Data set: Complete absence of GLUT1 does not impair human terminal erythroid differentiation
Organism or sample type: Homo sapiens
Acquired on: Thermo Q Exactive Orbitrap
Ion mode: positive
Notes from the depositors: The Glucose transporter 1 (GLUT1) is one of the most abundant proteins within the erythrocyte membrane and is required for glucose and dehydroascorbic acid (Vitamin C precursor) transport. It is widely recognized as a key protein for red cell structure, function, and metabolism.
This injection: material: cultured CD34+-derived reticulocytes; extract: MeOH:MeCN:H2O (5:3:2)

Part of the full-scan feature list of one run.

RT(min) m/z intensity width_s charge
1.45 99.014 3.2e4 3 -
1.45 197.103 1.7e4 32 -
1.45 148.018 1.5e4 42 -
1.45 97.040 1.5e4 38 -
1.45 158.081 1.2e4 38 -
1.45 120.056 8.5e3 7 -
1.45 142.098 8.3e3 6 -
1.45 464.130 8.0e3 2 -
1.46 82.538 1.6e5 54 -
1.46 125.986 1.1e5 56 -
1.46 122.020 2.0e4 51 -
1.46 279.091 2.0e4 8 -
1.46 394.127 1.5e4 5 -
1.46 130.123 1.2e4 38 -
1.46 537.166 9.8e3 25 -
1.46 159.962 9.4e3 13 -
1.46 759.222 9.1e3 7 -
1.46 213.185 8.4e3 20 -
1.48 154.097 8.3e3 4 -
1.49 137.964 2.1e4 51 -
1.49 169.122 1.4e4 38 -
1.49 157.086 1.1e4 12 -
1.49 115.039 8.6e3 14 -
1.49 81.046 8.1e3 4 -
1.49 112.051 7.6e3 10 -
1.50 99.014 3.0e4 3 -
1.50 243.170 1.4e4 9 -
1.50 186.185 9.2e3 4 -
1.51 129.091 1.4e4 45 -
1.51 195.101 1.0e4 4 -
1.51 217.066 7.8e3 6 -
1.51 106.050 7.4e3 3 -
1.52 100.076 8.9e4 65 -
1.52 98.956 1.1e4 33 -
1.52 146.980 8.9e3 12 -
1.54 183.138 7.6e3 11 -
1.55 133.101 8.3e3 13 -
1.56 79.019 2.4e5 44 -
1.56 99.014 3.5e4 7 -
1.56 156.042 1.4e4 11 -
1.56 91.028 1.3e4 18 -
1.56 195.993 1.2e4 42 -
1.56 70.515 1.1e4 12 -
1.56 229.180 1.0e4 16 -
1.56 526.953 8.4e3 4 -
1.56 198.097 8.3e3 5 -
1.56 91.055 7.5e3 8 -
1.56 139.982 2.7e5 43 -
1.56 162.998 1.2e5 42 -
1.56 159.969 1.1e5 50 -
1.56 150.128 7.6e4 16 1
1.56 279.159 5.0e4 73 -
1.56 200.972 4.8e4 53 -
1.56 167.977 4.5e4 41 -
1.56 116.966 4.4e4 42 -
1.56 137.987 3.4e4 40 -
1.56 127.112 2.2e4 61 -
1.56 141.979 2.2e4 42 -
1.56 99.532 1.9e4 43 -
1.56 143.997 1.8e4 45 -
1.56 236.938 1.7e4 36 -
1.56 190.993 1.6e4 40 -
1.56 301.474 1.4e4 10 -
1.56 758.221 1.3e4 35 -
1.56 91.058 1.3e4 37 -
1.56 164.920 1.3e4 15 -
1.56 151.950 1.3e4 17 -
1.56 205.086 1.3e4 39 -
1.56 83.039 1.2e4 40 -
1.56 217.960 1.2e4 18 -
1.56 162.002 1.2e4 31 -
1.56 413.266 1.2e4 32 -
1.56 87.506 1.1e4 27 -
1.56 280.961 1.1e4 7 -
1.56 195.100 1.0e4 7 -
1.56 164.995 1.0e4 17 -
1.56 520.139 1.0e4 28 -
1.56 128.971 8.9e3 11 -
1.56 703.213 8.6e3 4 -
1.56 652.052 8.4e3 8 -
1.56 684.202 8.2e3 6 -
1.56 97.992 8.1e3 5 -
1.57 240.123 2.6e4 10 -
1.57 149.953 1.9e4 20 -
1.57 142.962 1.7e4 42 -
1.57 171.102 1.6e4 40 -
1.57 472.000 1.1e4 18 -
1.57 151.937 1.1e4 8 -
1.57 144.957 8.4e3 7 -
1.58 221.154 8.6e3 7 -
1.59 208.944 1.1e4 29 -
1.59 152.047 1.1e4 10 -
1.60 156.966 2.6e4 50 -
1.61 222.112 2.3e5 57 1
1.61 130.967 1.2e5 51 -
1.61 238.107 3.3e4 7 -
1.61 176.972 2.9e4 34 -
1.61 117.935 2.2e4 50 -
1.61 135.945 2.1e4 47 -
1.61 554.175 1.8e4 48 -
1.61 89.941 1.6e4 44 -
1.61 143.070 1.4e4 43 -
1.61 167.070 1.2e4 38 -
1.61 301.141 1.2e4 31 -
1.61 184.144 9.2e3 28 -
1.61 288.948 8.0e3 4 -
1.61 85.085 7.8e3 7 -
1.61 148.933 7.5e3 2 -
1.62 224.128 1.8e5 12 1
1.62 128.951 1.5e5 56 -
1.62 308.091 1.2e5 14 1
1.62 186.956 1.0e5 50 -
1.62 148.977 4.4e4 44 -
1.62 69.046 3.4e4 60 -
1.62 606.919 2.4e4 32 -
1.62 163.940 2.4e4 35 -
1.62 150.027 1.8e4 52 -
1.62 182.118 1.5e4 7 -
1.62 628.194 1.5e4 40 -
1.62 237.221 1.5e4 48 -
1.62 610.184 1.4e4 41 -
1.62 139.050 1.2e4 14 -
1.62 743.194 9.7e3 11 -
1.62 578.924 9.5e3 10 -
1.62 239.237 9.0e3 7 -
1.62 142.939 8.6e3 12 -
1.62 97.010 7.8e3 2 -
1.62 163.075 7.1e3 6 -
1.62 72.938 3.3e4 56 -
1.62 331.284 1.3e4 20 -
1.62 213.923 1.0e4 25 -
1.62 169.977 9.8e3 9 -
1.62 759.222 9.3e3 7 -
1.64 266.966 3.8e4 39 -
1.64 145.954 1.7e4 54 -
1.64 161.970 1.6e4 33 -
1.64 140.107 1.4e4 3 -
1.64 145.930 1.3e4 42 -
1.64 151.112 1.3e4 42 -
1.64 345.062 1.3e4 5 -
1.64 98.962 9.0e3 4 -
1.65 195.123 1.9e5 4 1
1.65 217.105 1.9e5 3 -
1.65 210.112 9.5e4 3 -
1.65 234.097 3.0e4 6 -
1.65 102.116 1.9e4 3 -
1.65 88.113 1.2e4 6 -
1.66 247.166 2.7e5 2 -
1.66 202.107 2.6e5 3 1
1.66 129.139 1.6e5 3 -
1.66 112.112 1.2e5 4 -
1.66 184.097 9.4e4 2 -
1.66 258.074 7.6e4 2 -
1.66 146.165 7.6e4 4 -
1.66 173.078 5.9e4 2 -
1.66 206.139 5.2e4 2 -
1.66 380.148 4.5e4 1 -
1.66 264.082 4.2e4 2 -
1.66 240.180 3.1e4 3 -
1.66 310.014 1.6e4 2 -
1.66 116.962 9.9e3 3 -
1.67 178.123 2.3e5 2 -
1.67 85.089 1.1e5 3 -
1.67 233.149 7.8e4 2 -
1.67 93.603 7.4e4 4 -
1.67 189.123 3.8e4 3 -
1.67 71.074 3.5e4 2 -
1.67 114.967 1.7e4 51 -
1.67 116.071 2.1e5 18 -
1.67 263.935 1.6e5 1 -
1.67 362.759 1.3e5 1 2
1.67 768.536 9.9e4 2 -
1.67 351.243 8.8e4 1 -
1.67 230.140 7.9e4 2 -
1.67 111.969 4.9e4 63 -
1.67 236.128 4.1e4 2 -
1.68 232.154 2.3e5 2 -
1.68 234.178 1.3e5 3 -
1.68 445.139 1.0e5 2 -
1.68 250.847 9.3e4 2 -
1.68 171.125 5.6e4 2 -
1.68 122.097 5.6e4 2 -
1.68 392.148 5.0e4 2 -
1.68 166.086 4.8e4 3 -
1.68 120.081 4.7e4 3 -
1.68 231.084 4.4e4 2 -
1.68 196.097 4.0e4 1 -
1.69 315.134 2.8e5 1 -
1.69 343.199 2.5e5 1 -
1.69 292.192 1.6e5 1 -
1.69 133.086 1.0e5 2 -
1.69 229.155 9.2e4 2 -
1.69 170.081 5.9e4 2 -
1.69 157.083 5.6e4 3 -
1.69 143.094 4.2e4 2 -
1.69 89.060 3.6e4 6 -
1.69 86.097 3.4e4 5 -
1.69 122.027 3.2e4 4 -
1.69 151.097 2.9e4 4 -
1.69 241.154 2.3e4 4 -
